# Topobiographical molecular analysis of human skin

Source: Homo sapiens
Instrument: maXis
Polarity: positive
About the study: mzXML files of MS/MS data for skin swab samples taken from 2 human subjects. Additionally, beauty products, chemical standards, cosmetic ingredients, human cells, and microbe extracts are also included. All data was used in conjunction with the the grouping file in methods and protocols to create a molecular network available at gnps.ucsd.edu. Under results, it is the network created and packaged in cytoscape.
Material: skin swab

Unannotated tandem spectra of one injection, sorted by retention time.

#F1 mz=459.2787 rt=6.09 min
105.0335[16]
107.0477[15]
135.0784[28]
136.0814[11]
163.0724[10]
173.0974[13]
191.1060[100]
192.1101[14]
253.1402[8]
309.2021[16]
310.0500[8]
316.0027[7]
323.1657[28]
328.0538[8]

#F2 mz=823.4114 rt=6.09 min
201.0135[5]
201.1263[6]
249.1643[7]
347.1498[7]
365.1368[37]
366.1371[15]
435.7483[6]
439.9625[6]
464.6920[6]
479.1603[6]
481.2537[100]
482.2581[23]
624.2937[6]
821.3995[8]

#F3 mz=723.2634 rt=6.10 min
365.1358[6]
381.1091[100]
382.1129[23]
383.1098[11]

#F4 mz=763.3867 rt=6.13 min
221.0540[10]
321.1417[11]
365.1334[28]
366.1355[10]
377.1076[8]
399.1077[8]
418.0782[8]
421.2310[100]
422.2353[19]
423.0920[11]
435.0829[8]
436.0896[14]
437.0872[8]
761.2335[10]

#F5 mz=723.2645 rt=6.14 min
365.1371[5]
381.1088[100]
382.1121[30]
383.1075[13]
384.1173[4]

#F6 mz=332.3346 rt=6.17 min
91.0532[31]
92.0633[18]
105.0298[17]
106.0379[20]
121.1024[18]
134.0600[18]
149.0575[100]
150.0616[29]
165.0878[19]
240.2671[23]
249.2238[21]
253.2076[17]
304.9295[19]
313.2447[20]

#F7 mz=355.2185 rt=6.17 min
107.0706[100]
108.0745[13]
119.0871[7]
133.0904[8]
150.1313[8]
169.1914[8]
178.0570[7]
189.0126[9]
226.2130[7]
254.2478[10]
254.3059[8]
275.1600[11]
275.2605[15]
331.7552[8]

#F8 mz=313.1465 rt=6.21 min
91.0536[45]
105.0304[6]
121.0288[7]
149.0223[100]
149.0601[21]
150.0257[13]
151.0296[5]

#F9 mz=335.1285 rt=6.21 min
91.0494[32]
105.0376[31]
108.0538[35]
133.0881[32]
140.9769[34]
141.0690[38]
151.0944[38]
165.1236[31]
197.1591[37]
295.1676[54]
319.2839[57]
332.3307[88]
333.1399[32]
333.3357[100]

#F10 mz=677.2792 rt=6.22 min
105.0322[6]
119.0871[6]
141.1139[6]
219.1345[6]
231.1737[6]
237.0508[6]
277.2191[12]
335.1222[7]
337.2165[7]
365.1351[100]
366.1008[6]
366.1406[17]
397.2648[7]
675.4277[8]

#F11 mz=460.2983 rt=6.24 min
113.1298[6]
121.0083[6]
136.9179[7]
153.0834[6]
177.1136[7]
195.1221[12]
258.1085[6]
299.2519[6]
363.3094[100]
364.3138[33]
365.3145[11]
380.3414[8]
414.3127[6]
446.3026[6]

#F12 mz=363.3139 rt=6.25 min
105.0330[75]
107.0866[37]
111.0878[39]
146.9979[37]
149.0223[36]
163.0726[93]
164.0775[100]
166.0803[39]
189.1600[34]
190.1649[34]
195.1180[39]
196.1274[41]
257.2531[36]
327.2545[75]

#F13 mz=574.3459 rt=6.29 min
125.0982[7]
149.0226[100]
150.0270[8]
205.0855[45]
206.0913[5]
227.1271[6]
227.2018[6]
279.1591[45]
280.1632[11]
286.9870[7]
295.2196[5]
301.1418[29]
371.2409[5]
537.3304[5]

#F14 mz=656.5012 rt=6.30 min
115.0759[7]
157.1219[35]
158.1239[8]
159.1358[7]
215.1621[24]
234.1759[7]
273.2041[7]
331.2483[10]
639.4660[19]
640.4698[13]
641.4370[9]
641.4725[6]
653.4113[12]
656.4938[100]

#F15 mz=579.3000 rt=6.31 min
107.0846[14]
125.0948[9]
210.1173[8]
211.1243[8]
250.1882[9]
301.1393[100]
302.1444[19]
310.9966[8]
372.2520[8]
386.1841[8]
397.2238[13]
416.2292[11]
542.3463[9]
577.3801[9]

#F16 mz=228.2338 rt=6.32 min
109.0999[7]
116.1075[4]
121.0980[4]
123.0949[4]
125.0948[8]
133.0995[6]
135.9465[4]
143.9597[4]
153.1253[4]
163.9391[5]
168.1004[5]
171.1002[5]
186.9554[6]
228.2315[100]

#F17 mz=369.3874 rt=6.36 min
95.0845[1]
98.9756[1]
106.0399[1]
145.0016[1]
147.1118[1]
268.2679[1]
275.1987[1]
324.3246[18]
325.3254[4]
327.1980[2]
345.2061[2]
351.3852[1]
367.1396[1]
369.3824[100]

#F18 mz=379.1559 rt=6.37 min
105.0750[73]
121.0979[51]
133.0857[59]
145.0998[51]
179.0983[59]
203.1046[57]
214.2004[65]
221.1491[54]
231.1252[51]
250.0844[100]
313.1988[57]
339.1562[84]
350.3146[49]
364.2542[59]

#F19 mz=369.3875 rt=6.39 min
113.0579[1]
121.0652[1]
165.0904[1]
227.1287[1]
260.2466[1]
297.2229[1]
324.3236[11]
325.3237[2]
327.1959[2]
345.2132[1]
353.3062[1]
355.1100[2]
367.1419[1]
369.3829[100]

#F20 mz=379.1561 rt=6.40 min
107.0825[27]
133.0880[25]
146.0161[27]
183.1062[36]
257.1066[27]
261.2194[25]
283.1117[26]
320.1367[30]
323.2675[28]
337.1836[25]
343.2305[31]
350.3091[31]
361.2402[25]
377.3044[100]

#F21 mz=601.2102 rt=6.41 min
161.0947[6]
163.0772[5]
233.0754[10]
265.2510[4]
283.2598[30]
301.1474[6]
301.2707[9]
319.2303[4]
381.0923[10]
382.0964[6]
598.3671[4]
599.3873[6]
599.4192[6]
601.2041[100]

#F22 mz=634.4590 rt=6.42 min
133.0846[14]
283.2690[9]
291.2297[10]
319.2250[15]
337.1024[21]
338.2358[9]
339.1564[14]
373.2437[9]
491.2900[10]
610.3684[9]
617.4315[26]
618.4243[15]
632.4141[12]
634.4500[100]

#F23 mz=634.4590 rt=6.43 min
133.0837[6]
265.1543[6]
291.2368[6]
310.1978[5]
319.2259[5]
337.1040[8]
359.2333[5]
429.3102[6]
617.4250[25]
618.4297[19]
619.4430[8]
632.4038[7]
632.4211[6]
634.4511[100]

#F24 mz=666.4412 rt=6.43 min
124.9984[20]
143.0096[8]
157.0894[8]
166.0651[9]
173.1227[8]
184.0714[82]
185.0739[19]
365.1333[14]
402.3014[9]
462.2607[8]
663.4562[15]
663.9365[10]
664.4568[12]
666.4334[100]

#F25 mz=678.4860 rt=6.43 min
109.0999[10]
118.0738[10]
209.1502[13]
221.1433[13]
237.1487[10]
249.1548[11]
337.1061[16]
365.1356[59]
366.1386[17]
379.1566[16]
453.2938[10]
617.4157[11]
661.4599[15]
678.4782[100]

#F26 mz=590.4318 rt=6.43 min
117.0714[7]
121.0630[12]
122.1043[8]
133.0950[7]
189.1274[8]
247.2056[8]
276.2097[8]
335.2562[7]
447.2624[9]
531.3762[8]
573.3965[45]
574.4041[22]
580.4290[7]
590.4235[100]

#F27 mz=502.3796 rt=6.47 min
127.1445[8]
165.0889[16]
177.1124[18]
239.1490[9]
291.2318[9]
359.2046[32]
360.2087[11]
407.3344[100]
408.3372[22]
424.3619[34]
425.3670[8]
485.3473[75]
486.3469[44]
502.3727[48]

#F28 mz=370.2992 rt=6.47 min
123.1192[11]
127.1485[10]
133.0824[10]
134.0877[10]
138.9893[12]
163.1090[9]
165.0908[14]
165.1319[10]
227.1265[76]
228.1285[23]
324.3234[100]
325.3277[10]
347.2090[10]
367.3725[11]

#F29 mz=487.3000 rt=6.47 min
105.0331[10]
133.0879[12]
169.1951[10]
193.9175[10]
212.9570[10]
217.1465[10]
221.1292[16]
239.1466[20]
247.1941[10]
407.3336[100]
408.3369[29]
455.3534[12]
485.3244[13]
487.3048[15]

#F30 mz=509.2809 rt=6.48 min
111.0754[6]
171.0580[6]
171.1013[7]
207.1309[6]
245.1354[11]
283.0984[6]
374.1483[6]
409.3375[13]
429.3163[100]
430.3233[14]
431.3265[8]
473.3678[7]
489.3539[7]
507.3290[86]

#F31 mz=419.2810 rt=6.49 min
105.0299[20]
110.0364[7]
133.0821[13]
137.0949[6]
157.0072[7]
163.0722[29]
164.0523[6]
164.0778[6]
199.1405[6]
271.0792[7]
285.2366[7]
316.1897[7]
363.1737[6]
419.2753[100]

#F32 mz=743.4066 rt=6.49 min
121.0595[5]
171.0997[7]
227.1271[5]
313.2725[6]
483.3651[100]
484.3720[28]
485.3753[11]
487.1484[5]
650.4579[4]
729.5291[6]
743.3990[7]

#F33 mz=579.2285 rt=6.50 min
105.0328[16]
133.0872[11]
149.0585[75]
163.0741[100]
164.0839[22]
193.0816[35]
221.1325[11]
341.0949[18]
399.1476[10]
572.4066[12]
576.2836[25]
577.2869[18]
577.3338[13]
577.4293[10]

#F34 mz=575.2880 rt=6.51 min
105.0321[8]
142.9387[10]
149.0581[13]
163.0728[13]
193.0823[9]
221.2261[5]
239.0855[6]
276.2097[5]
287.1463[11]
455.3279[5]
471.3293[8]
567.3694[5]
572.3936[7]
575.2833[100]

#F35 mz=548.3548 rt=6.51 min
133.0833[14]
155.0973[8]
243.1503[9]
281.1815[8]
283.1710[11]
451.3586[100]
452.3622[29]
468.3896[87]
469.3878[38]
496.7306[8]
529.3790[11]
530.3679[13]
545.3503[10]
546.4020[12]

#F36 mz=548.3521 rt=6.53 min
132.9688[6]
177.1094[9]
283.1783[19]
340.2169[6]
404.2138[6]
451.3592[93]
452.3639[34]
468.3889[100]
469.3898[25]
470.3992[7]
473.3371[9]
529.3635[7]
530.3765[6]
546.3943[10]

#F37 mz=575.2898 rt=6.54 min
105.0323[22]
131.0068[12]
149.0619[10]
163.0712[44]
221.1344[13]
239.0861[15]
341.0865[11]
379.1746[12]
471.3258[14]
495.3330[11]
495.3835[12]
536.9636[12]
573.2487[13]
575.2825[100]

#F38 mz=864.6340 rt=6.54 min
205.1243[6]
235.1048[5]
267.1750[6]
279.1216[7]
341.1159[5]
341.1562[6]
349.1789[5]
366.1616[5]
525.3255[5]
541.1087[5]
612.3002[6]
847.5897[11]
861.5337[6]
864.6255[100]

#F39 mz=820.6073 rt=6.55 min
161.1117[4]
177.1101[4]
199.1377[5]
233.1700[6]
242.9798[5]
309.1832[6]
310.1943[5]
333.2051[4]
419.1182[4]
560.8530[5]
803.5742[15]
804.5803[5]
805.5741[6]
820.6006[100]

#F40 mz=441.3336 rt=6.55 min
111.0774[25]
155.0998[26]
221.1327[25]
340.2058[28]
351.1932[40]
421.3514[56]
422.3563[41]
432.8165[100]
433.3127[29]
433.8259[26]
435.2928[50]
438.3818[27]
439.3169[28]
439.3945[29]

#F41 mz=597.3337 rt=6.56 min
105.0328[7]
149.0585[8]
163.0742[9]
193.0824[5]
517.3695[100]
518.3724[36]
519.3741[10]
595.3766[5]

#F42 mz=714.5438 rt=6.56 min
157.1210[25]
158.1232[9]
159.1444[7]
215.1636[31]
233.1733[12]
283.2557[9]
331.2401[16]
332.2478[9]
375.2452[11]
547.3270[9]
615.4875[8]
677.4362[8]
699.5272[9]
714.5386[100]

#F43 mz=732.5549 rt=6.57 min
125.0971[5]
133.0843[8]
177.1117[3]
221.1315[3]
257.2489[3]
301.2771[3]
365.1329[4]
715.5161[15]
716.5142[11]
717.5232[3]
729.5266[4]
730.4585[3]
730.5446[3]
732.5465[100]

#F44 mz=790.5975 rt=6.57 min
107.0455[6]
109.0231[6]
177.1164[8]
251.1200[6]
309.1937[8]
315.2924[7]
316.2817[6]
365.1315[9]
427.1432[10]
525.2755[7]
557.7405[7]
773.5603[21]
774.5779[13]
790.5875[100]

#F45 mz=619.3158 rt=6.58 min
142.9352[3]
177.1111[3]
195.0577[4]
221.1391[4]
265.1032[3]
319.2220[4]
403.2430[3]
499.3631[11]
500.3569[3]
539.3488[3]
539.4146[9]
540.4212[3]
616.4720[4]
619.3080[100]

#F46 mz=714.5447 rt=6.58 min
117.0898[9]
133.0858[10]
157.1226[26]
158.1236[7]
175.1348[7]
177.1109[8]
215.1629[21]
273.2050[19]
301.2707[5]
390.2857[6]
677.4490[7]
697.4969[10]
711.4430[5]
714.5352[100]

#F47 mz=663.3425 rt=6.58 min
142.9372[6]
195.0608[6]
222.1941[3]
265.1005[5]
339.2495[4]
365.1346[5]
499.3568[3]
543.3868[26]
544.3926[8]
561.3954[5]
562.3922[5]
563.4012[6]
661.3914[4]
663.3350[100]

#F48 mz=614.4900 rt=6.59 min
117.0902[11]
173.1535[38]
174.1576[6]
231.1939[21]
233.1733[6]
251.0790[6]
265.1737[6]
283.2641[7]
289.2343[5]
331.1987[5]
347.2805[6]
367.2657[6]
597.4553[50]
614.4818[100]

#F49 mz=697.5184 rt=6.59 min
102.0652[12]
157.1213[65]
158.1316[16]
215.1639[45]
221.1373[12]
276.1501[10]
303.7086[10]
443.4178[13]
601.4764[14]
605.4235[12]
621.3957[12]
693.4735[47]
694.4777[100]
695.4830[39]

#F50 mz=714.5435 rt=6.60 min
157.1207[28]
158.1267[7]
215.1636[18]
216.1639[5]
273.2057[9]
274.2074[5]
291.2122[5]
331.2434[5]
697.5087[15]
698.5118[4]
699.5043[4]
711.4459[6]
712.4412[4]
714.5350[100]

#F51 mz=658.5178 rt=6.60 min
102.0652[5]
133.0833[10]
233.0648[5]
265.1576[6]
272.2667[5]
453.3385[5]
543.3836[20]
561.3962[60]
562.3975[29]
639.4213[7]
641.4838[29]
642.4853[11]
643.4797[5]
658.5082[100]

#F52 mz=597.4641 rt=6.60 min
115.1106[24]
133.0847[15]
173.1528[59]
177.1119[29]
231.1941[15]
233.1739[13]
257.2437[13]
301.2704[15]
415.2559[15]
517.3741[13]
518.3670[14]
583.4418[100]
584.4424[38]
597.4573[14]

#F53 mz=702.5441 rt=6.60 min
133.0882[4]
157.1210[6]
168.1107[4]
365.1310[5]
401.2692[5]
587.4055[9]
605.4224[100]
606.4271[31]
607.4274[8]
621.4066[4]
685.5107[10]
686.5150[6]
702.5345[59]

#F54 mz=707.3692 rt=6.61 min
133.0825[4]
195.0606[4]
221.1390[4]
239.0832[3]
337.1035[4]
365.1332[20]
366.1372[7]
587.4152[23]
588.4189[12]
606.4229[7]
607.4279[4]
627.4659[7]
703.5379[6]
707.3620[100]

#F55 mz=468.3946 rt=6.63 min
133.0851[21]
169.1956[5]
177.1118[19]
213.2193[7]
221.1362[5]
257.2457[14]
258.2504[6]
283.1739[27]
301.2723[8]
363.3115[5]
451.3612[100]
452.3645[30]
453.3672[5]
468.3899[18]

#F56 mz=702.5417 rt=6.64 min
117.0900[11]
163.0748[9]
221.1337[14]
315.1937[7]
315.2890[8]
343.1544[12]
365.1360[24]
503.3101[10]
509.4037[9]
605.4164[30]
606.4280[15]
685.5093[13]
686.5090[12]
702.5353[100]

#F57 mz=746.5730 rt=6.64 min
133.0858[13]
146.0979[7]
166.0882[8]
311.2605[7]
582.3371[9]
645.4871[9]
649.4481[100]
650.4540[32]
651.4528[12]
729.5274[11]
730.5424[18]
739.6653[7]
743.4240[10]
746.5623[84]

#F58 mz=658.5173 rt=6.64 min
107.0858[9]
124.0785[6]
133.0854[15]
177.1104[6]
233.1792[6]
265.1660[8]
322.1891[6]
380.9008[6]
494.8140[5]
540.2860[6]
617.9316[6]
641.4804[28]
643.4763[5]
658.5089[100]

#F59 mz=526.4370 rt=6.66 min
133.0862[13]
177.1118[17]
245.1422[9]
271.2619[9]
283.1731[10]
283.2668[8]
315.2855[12]
327.2011[42]
328.2006[17]
428.2756[10]
491.3861[8]
507.3686[15]
509.4024[100]
510.4105[37]

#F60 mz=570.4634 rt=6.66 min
111.1173[17]
133.0869[17]
177.1090[29]
183.2102[15]
221.1381[19]
256.1226[13]
292.9608[15]
297.2408[35]
315.2890[17]
327.2062[14]
371.2247[31]
509.3857[16]
553.4291[100]
554.4347[46]

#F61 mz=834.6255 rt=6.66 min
109.1021[4]
118.0998[3]
135.1003[4]
215.1415[4]
221.1448[4]
303.1053[4]
355.2784[5]
413.1889[4]
737.5073[12]
738.5009[6]
817.5898[9]
818.5919[8]
831.4885[4]
834.6149[100]

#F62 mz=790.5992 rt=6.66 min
133.0872[32]
135.0748[23]
145.1287[22]
275.1996[25]
315.2819[36]
317.1840[24]
391.2189[26]
439.3622[24]
441.2562[22]
490.5863[22]
693.4751[100]
694.4796[37]
773.5694[86]
774.5580[51]

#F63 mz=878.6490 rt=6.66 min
133.0858[14]
139.0760[7]
141.0927[6]
161.1194[6]
196.1304[6]
202.1285[6]
211.1476[6]
341.2688[8]
778.5621[6]
781.5280[7]
782.5313[6]
861.6080[7]
875.9343[7]
878.6407[100]

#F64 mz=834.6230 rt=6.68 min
133.0824[3]
173.0955[3]
177.1093[5]
283.2537[3]
301.0467[3]
315.2867[5]
355.2834[5]
389.2732[3]
440.2794[4]
499.3401[5]
817.5898[7]
818.5898[8]
831.5273[3]
834.6160[100]

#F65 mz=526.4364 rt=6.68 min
133.0871[21]
177.1098[21]
183.2084[8]
221.1367[9]
271.2600[8]
315.2914[8]
327.2005[42]
328.2065[12]
507.3589[9]
509.3444[9]
509.4038[100]
510.4110[22]
511.4082[23]
526.4301[58]

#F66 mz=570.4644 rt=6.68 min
133.0869[8]
177.1105[12]
183.2082[14]
221.1366[10]
265.1639[6]
297.2379[47]
315.2906[8]
353.2151[7]
371.2265[32]
510.4093[7]
553.4288[55]
554.4317[32]
555.4409[7]
570.4568[100]

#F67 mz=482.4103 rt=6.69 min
89.0571[6]
113.0579[6]
133.0858[17]
157.1293[6]
177.1114[8]
179.0984[5]
243.1534[6]
283.1745[38]
284.1774[20]
315.2941[13]
324.1762[6]
465.3756[100]
466.3822[20]
482.4053[21]

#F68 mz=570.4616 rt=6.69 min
134.0900[9]
177.1148[12]
201.1403[9]
221.1362[14]
265.1637[10]
283.1753[12]
289.1787[9]
297.2402[25]
315.2926[16]
371.2289[47]
553.4279[69]
554.4382[15]
555.4420[13]
570.4565[100]

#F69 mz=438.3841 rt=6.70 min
133.0852[30]
141.1280[9]
177.1132[21]
183.2098[14]
191.1011[10]
214.0260[13]
239.1489[91]
240.1487[28]
247.1785[10]
271.2615[13]
333.3104[10]
421.3519[100]
422.3562[22]
423.3397[14]

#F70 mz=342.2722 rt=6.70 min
105.0336[41]
106.0359[12]
153.0515[15]
163.0732[91]
164.0789[24]
177.0899[15]
185.0240[12]
212.1598[15]
222.1348[14]
263.2380[12]
340.2260[20]
340.2820[18]
340.7063[15]
342.2709[100]

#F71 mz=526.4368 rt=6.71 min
133.0836[19]
135.0817[10]
177.1166[10]
221.1348[12]
239.1472[16]
271.2578[17]
327.1995[41]
328.2054[14]
451.3267[12]
509.4027[100]
510.4044[20]
511.4144[14]
524.4072[11]
526.4296[67]

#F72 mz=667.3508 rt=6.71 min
184.1084[6]
189.0563[6]
283.2681[11]
299.1660[6]
325.1964[65]
326.1988[9]
365.1344[100]
366.1363[27]
367.1412[12]
647.4594[6]
663.4630[28]
664.4689[39]
664.8969[8]
665.4727[29]

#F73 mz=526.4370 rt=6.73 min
133.0858[12]
155.1023[6]
177.1140[15]
184.2217[7]
243.1782[6]
265.1562[7]
315.2872[9]
327.2013[51]
328.2050[14]
490.3924[6]
509.4066[100]
510.4084[14]
511.4132[13]
526.4306[75]

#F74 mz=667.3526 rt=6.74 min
133.0850[18]
135.0796[10]
325.1954[86]
326.2021[17]
339.1726[10]
365.1353[100]
365.2682[14]
366.1372[17]
367.2124[18]
489.6618[10]
662.3964[12]
663.4594[38]
664.4657[81]
665.4645[22]

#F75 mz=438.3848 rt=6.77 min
117.0908[8]
133.0850[34]
177.1117[12]
183.2094[9]
195.1227[8]
221.1423[7]
239.1474[100]
240.1515[25]
271.2595[8]
315.2877[6]
355.2834[24]
356.2825[21]
421.3511[98]
422.3560[40]

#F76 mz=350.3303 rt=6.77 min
107.0661[9]
121.0324[8]
121.1002[12]
133.0864[18]
147.9541[8]
151.0952[100]
152.1006[15]
183.2100[11]
221.1492[9]
251.2019[13]
311.2387[9]
333.2990[42]
334.2971[9]
348.7518[10]

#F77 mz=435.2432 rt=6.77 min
119.0675[7]
133.0843[18]
160.9982[7]
177.1102[24]
183.2042[14]
221.1344[11]
239.1468[99]
257.1449[8]
315.2849[9]
355.2795[65]
356.2862[28]
357.2849[11]
421.3504[100]
433.2906[11]

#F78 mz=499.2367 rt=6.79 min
105.0336[31]
106.0338[6]
177.0897[100]
178.0904[14]
191.1808[6]
288.2564[6]
326.2305[6]
377.1977[25]
378.2048[6]
417.3422[6]
454.3780[6]
463.2699[6]
497.3550[15]
497.4327[6]

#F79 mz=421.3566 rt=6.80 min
129.0180[27]
133.0842[51]
139.0024[47]
157.0124[49]
177.1093[23]
195.1192[23]
213.0733[41]
217.0337[71]
239.1491[100]
240.1507[24]
259.1527[83]
273.0951[32]
329.1572[21]
362.2343[23]

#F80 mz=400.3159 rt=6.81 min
111.0048[15]
129.0172[28]
131.9323[7]
139.0016[14]
156.9922[7]
157.0120[27]
159.0090[7]
185.0794[53]
213.0748[40]
217.0336[28]
228.0767[7]
259.1527[46]
273.0999[9]
400.3106[100]

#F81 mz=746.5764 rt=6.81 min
134.0923[26]
177.1115[36]
195.1182[22]
271.1970[18]
277.2117[19]
283.2624[42]
314.2237[20]
315.2924[24]
498.7399[20]
547.3370[31]
625.3917[22]
729.5363[100]
730.5417[65]
738.9707[32]

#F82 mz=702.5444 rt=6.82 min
133.0830[9]
221.1362[8]
227.1318[9]
265.1608[6]
281.2454[10]
315.2890[7]
357.2508[5]
359.3019[5]
361.2021[9]
362.2060[4]
365.1314[5]
685.5105[24]
686.5103[6]
702.5361[100]

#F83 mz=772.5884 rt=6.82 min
115.0735[10]
157.1225[27]
215.1627[17]
233.1704[16]
255.2296[10]
273.2059[24]
283.2642[22]
331.2428[7]
332.2418[6]
755.5417[10]
763.4700[6]
763.9741[9]
770.5254[10]
772.5787[100]

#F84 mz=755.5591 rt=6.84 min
99.0805[11]
157.1208[100]
173.1565[9]
215.1628[33]
216.1610[11]
233.1705[10]
244.1805[9]
273.2050[18]
283.2592[23]
489.2744[9]
752.4531[13]
752.5040[16]
752.9508[13]
753.1002[9]

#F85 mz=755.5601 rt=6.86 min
115.0775[12]
117.0922[11]
157.1212[100]
158.1248[12]
215.1623[53]
216.1650[21]
233.1749[20]
283.2630[14]
284.2627[14]
331.2427[17]
581.4302[13]
752.4460[16]
752.4969[13]
752.9567[19]

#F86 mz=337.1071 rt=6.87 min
99.0845[11]
111.1109[7]
133.0857[16]
167.1120[10]
214.0325[5]
219.2080[9]
256.0811[8]
300.2617[8]
312.1336[7]
337.1026[100]

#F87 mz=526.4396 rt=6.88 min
133.0852[59]
145.1213[24]
177.1117[22]
183.2104[26]
215.1794[10]
221.1364[22]
227.2314[11]
272.2649[10]
283.1728[16]
327.2008[69]
328.2054[20]
509.4025[100]
510.4075[54]
511.4131[13]

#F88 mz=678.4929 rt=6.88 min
125.0956[3]
132.8932[3]
145.1239[3]
337.1029[4]
365.1328[10]
366.1338[5]
389.2445[3]
505.3361[3]
563.3627[4]
674.5286[7]
675.4135[3]
675.5345[3]
676.3493[3]
678.4840[100]

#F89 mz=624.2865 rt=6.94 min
102.0673[6]
105.0335[26]
106.0347[7]
112.0876[6]
133.0858[8]
163.0751[100]
164.0823[12]
221.1157[15]
337.1061[6]
369.1330[8]
427.1652[12]
427.3574[10]
445.3609[9]
622.0284[7]

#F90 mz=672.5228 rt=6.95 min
115.1112[16]
117.0907[5]
173.1529[47]
174.1586[5]
175.1322[6]
191.1648[3]
231.1945[31]
232.1968[6]
233.1718[5]
289.2365[9]
347.2802[7]
655.5004[15]
656.5051[6]
672.5244[100]

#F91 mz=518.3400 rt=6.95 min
130.9977[8]
133.0826[8]
177.0908[8]
189.1247[10]
232.0573[8]
262.1876[9]
377.1888[16]
421.3492[100]
422.3512[36]
436.4042[10]
438.3748[28]
439.3790[26]
462.9963[8]
516.3691[13]
